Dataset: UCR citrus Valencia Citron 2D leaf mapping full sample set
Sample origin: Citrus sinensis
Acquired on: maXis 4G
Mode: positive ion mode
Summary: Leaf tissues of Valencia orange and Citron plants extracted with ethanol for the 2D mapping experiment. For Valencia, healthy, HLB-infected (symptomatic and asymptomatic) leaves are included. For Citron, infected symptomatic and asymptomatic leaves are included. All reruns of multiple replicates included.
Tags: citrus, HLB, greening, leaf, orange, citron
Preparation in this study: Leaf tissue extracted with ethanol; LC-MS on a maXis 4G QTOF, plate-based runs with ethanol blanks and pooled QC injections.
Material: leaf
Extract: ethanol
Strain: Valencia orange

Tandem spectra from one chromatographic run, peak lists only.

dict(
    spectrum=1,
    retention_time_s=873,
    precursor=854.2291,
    peak_list=[(854.222, 100.0), (808.004, 13.2), (285.028, 11.7), (331.948, 8.3), (317.872, 7.8), (674.896, 7.8), (786.479, 7.8), (282.828, 7.3), (672.852, 7.3), (359.020, 7.1), (373.113, 6.8), (607.812, 6.8), (212.002, 6.6), (295.886, 6.6), (298.075, 6.6), (851.296, 6.6), (577.907, 6.4), (161.039, 6.1)]
)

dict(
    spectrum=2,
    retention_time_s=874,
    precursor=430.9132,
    peak_list=[(226.951, 100.0), (90.974, 18.3), (184.885, 11.3), (157.016, 10.6), (283.171, 10.0), (227.990, 9.3), (392.135, 9.3), (173.027, 8.4), (158.964, 8.0), (390.161, 7.7), (214.127, 7.1), (270.899, 6.8), (429.087, 5.1), (429.317, 4.5)]
)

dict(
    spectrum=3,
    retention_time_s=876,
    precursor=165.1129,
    peak_list=[(165.111, 100.0), (148.088, 19.4), (107.059, 8.2), (150.080, 8.2), (83.060, 7.9), (122.965, 7.9), (126.078, 7.6), (149.086, 7.0), (136.090, 6.1), (125.084, 5.8), (136.110, 5.5), (163.023, 3.3)]
)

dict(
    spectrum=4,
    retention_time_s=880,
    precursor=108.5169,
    peak_list=[(98.016, 100.0), (106.016, 87.8), (107.016, 77.1), (97.008, 41.9), (100.006, 40.6), (88.008, 37.8), (98.954, 31.1), (105.015, 31.1), (80.939, 28.4)]
)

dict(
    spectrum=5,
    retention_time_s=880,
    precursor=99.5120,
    peak_list=[(97.010, 100.0), (98.007, 33.7), (88.004, 33.6), (89.004, 7.3)]
)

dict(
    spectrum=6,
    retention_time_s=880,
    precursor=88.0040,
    peak_list=[(77.504, 100.0), (88.003, 50.0)]
)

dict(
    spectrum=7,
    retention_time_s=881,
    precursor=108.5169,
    peak_list=[(98.012, 100.0), (97.010, 29.6), (78.000, 26.7), (96.013, 24.3), (106.013, 21.1), (88.004, 19.4), (100.013, 16.2), (75.942, 13.0), (106.867, 12.1)]
)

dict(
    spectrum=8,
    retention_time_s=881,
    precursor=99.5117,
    peak_list=[(97.009, 100.0), (88.004, 40.1), (98.007, 27.2), (89.000, 15.2), (78.999, 5.0), (92.946, 4.4)]
)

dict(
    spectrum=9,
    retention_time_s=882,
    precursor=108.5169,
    peak_list=[(98.013, 100.0), (96.009, 92.0), (97.008, 50.5), (87.005, 49.5), (86.004, 32.4), (95.011, 30.3), (106.014, 30.3), (77.003, 20.2), (104.035, 18.1), (95.032, 15.4), (106.920, 11.7), (100.932, 9.0), (93.957, 7.4)]
)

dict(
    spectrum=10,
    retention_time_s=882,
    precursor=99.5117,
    peak_list=[(97.009, 100.0), (88.003, 23.7), (98.004, 21.8), (89.001, 14.8), (87.004, 10.8), (78.998, 6.3)]
)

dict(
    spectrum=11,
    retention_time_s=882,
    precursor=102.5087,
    peak_list=[(88.022, 100.0), (97.027, 56.9), (79.017, 49.0), (99.003, 11.1), (90.999, 9.4), (101.003, 7.5), (91.998, 5.9)]
)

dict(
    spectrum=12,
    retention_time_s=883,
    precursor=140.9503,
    peak_list=[(140.950, 100.0), (116.986, 15.7), (90.948, 14.8), (113.961, 12.8), (118.943, 9.8), (98.976, 9.0), (128.946, 7.7), (134.995, 7.5), (118.035, 6.6), (123.974, 5.6), (131.976, 4.8), (131.918, 4.3), (116.968, 4.0), (118.966, 3.5), (126.930, 3.5), (135.974, 3.4), (133.971, 3.2), (97.969, 3.1)]
)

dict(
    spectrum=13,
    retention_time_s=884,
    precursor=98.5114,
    peak_list=[(96.009, 100.0), (87.004, 98.7), (97.008, 16.3), (78.002, 9.5), (90.946, 7.0)]
)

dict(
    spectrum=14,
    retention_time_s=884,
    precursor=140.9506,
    peak_list=[(140.951, 100.0), (113.964, 18.9), (131.971, 14.7), (106.941, 8.2), (128.950, 8.2), (119.948, 6.4), (99.945, 6.1), (116.930, 6.0), (115.988, 4.9), (118.938, 4.7), (90.944, 4.1), (117.960, 4.1), (123.078, 4.0), (74.952, 3.8), (98.970, 3.7), (125.958, 3.7), (100.945, 3.5), (91.963, 3.2)]
)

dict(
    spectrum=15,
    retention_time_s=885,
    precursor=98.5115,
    peak_list=[(96.009, 100.0), (87.004, 98.9), (97.009, 28.6), (88.020, 6.4), (77.999, 5.9), (88.005, 5.5), (90.946, 4.6)]
)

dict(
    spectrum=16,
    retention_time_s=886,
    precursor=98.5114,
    peak_list=[(96.008, 100.0), (87.003, 91.7), (97.009, 25.2), (88.003, 10.2), (77.998, 10.0), (88.024, 4.2)]
)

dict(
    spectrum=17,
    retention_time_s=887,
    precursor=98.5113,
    peak_list=[(87.004, 100.0), (96.008, 91.7), (97.010, 16.7), (77.999, 12.5), (88.004, 12.1), (96.083, 4.1), (86.004, 4.0)]
)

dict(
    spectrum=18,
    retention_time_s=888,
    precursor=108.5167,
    peak_list=[(96.008, 100.0), (87.003, 90.0), (105.012, 22.2), (106.033, 16.9), (77.999, 16.5), (95.012, 14.3), (86.004, 12.1), (97.031, 7.5), (97.003, 4.3)]
)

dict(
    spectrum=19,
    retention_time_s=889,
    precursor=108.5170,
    peak_list=[(87.003, 100.0), (96.008, 61.3), (97.027, 19.3), (106.033, 19.1), (86.006, 9.8), (105.015, 9.8), (77.999, 8.6), (95.010, 6.4), (97.006, 5.4), (98.013, 4.3), (107.016, 4.2), (100.942, 4.0)]
)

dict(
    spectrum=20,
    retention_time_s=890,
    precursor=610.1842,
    peak_list=[(355.068, 100.0), (285.008, 71.3), (356.067, 70.2), (610.186, 49.2), (239.094, 41.1), (299.068, 29.8), (402.961, 25.2), (300.069, 22.5), (301.055, 21.3), (190.998, 20.5), (471.717, 18.2), (357.067, 17.8), (221.085, 17.4), (344.979, 15.5), (578.115, 15.1), (490.057, 13.6), (497.746, 13.6), (283.032, 13.2)]
)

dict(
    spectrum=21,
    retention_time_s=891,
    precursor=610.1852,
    peak_list=[(355.068, 100.0), (239.095, 77.9), (299.060, 61.7), (285.008, 50.2), (610.191, 40.4), (281.044, 26.4), (356.068, 22.6), (268.976, 19.2), (168.060, 17.9), (416.049, 17.9), (149.041, 16.2), (390.717, 15.7), (468.334, 15.7), (167.055, 15.3), (346.807, 14.9), (344.984, 14.5), (367.817, 14.5), (402.979, 13.6)]
)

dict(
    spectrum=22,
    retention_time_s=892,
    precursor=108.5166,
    peak_list=[(87.003, 100.0), (96.008, 61.8), (86.006, 26.3), (97.027, 15.2), (105.014, 14.4), (95.010, 9.5), (78.001, 8.6), (98.015, 6.0), (106.032, 6.0)]
)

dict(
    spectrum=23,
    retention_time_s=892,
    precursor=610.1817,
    peak_list=[(355.068, 100.0), (356.069, 64.6), (285.004, 57.1), (610.188, 55.9), (239.092, 31.9), (371.105, 28.7), (299.061, 26.4), (221.078, 21.3), (415.036, 17.7), (149.047, 16.5), (357.060, 16.1), (593.166, 14.2), (91.057, 13.4), (240.094, 13.4), (241.096, 12.6), (418.998, 11.8), (526.351, 11.4), (466.237, 10.6)]
)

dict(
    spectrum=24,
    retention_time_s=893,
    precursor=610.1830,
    peak_list=[(355.067, 100.0), (299.060, 69.4), (356.066, 50.2), (610.179, 46.0), (285.002, 41.9), (357.076, 36.6), (300.050, 20.4), (239.092, 18.5), (371.100, 18.5), (373.093, 16.2), (221.088, 15.5), (418.993, 15.5), (420.005, 15.5), (147.076, 14.3), (281.054, 14.3), (266.987, 13.6), (402.954, 13.2), (577.122, 13.2)]
)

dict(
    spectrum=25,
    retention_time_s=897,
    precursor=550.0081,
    peak_list=[(526.992, 100.0), (115.958, 68.9), (133.971, 63.9), (527.495, 29.2), (151.978, 20.5), (508.990, 19.6), (490.304, 17.3), (453.956, 16.0), (246.921, 15.5), (524.591, 15.1), (275.890, 14.6), (451.955, 14.6), (518.993, 14.2), (545.958, 14.2), (248.923, 13.7), (371.104, 13.7), (486.463, 13.7), (155.982, 13.2)]
)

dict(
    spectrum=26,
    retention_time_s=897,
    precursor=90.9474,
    peak_list=[(87.006, 100.0), (90.946, 27.9), (77.995, 10.8)]
)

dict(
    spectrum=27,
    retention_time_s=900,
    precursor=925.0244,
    peak_list=[(922.010, 100.0), (923.012, 18.6), (677.975, 14.3), (789.994, 14.1), (321.927, 8.6), (565.966, 7.3), (247.932, 4.2), (545.953, 4.1)]
)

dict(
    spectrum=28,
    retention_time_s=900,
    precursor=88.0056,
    peak_list=[(88.005, 100.0), (77.999, 73.1), (81.937, 70.5), (86.009, 66.7), (75.930, 35.9), (74.940, 30.8)]
)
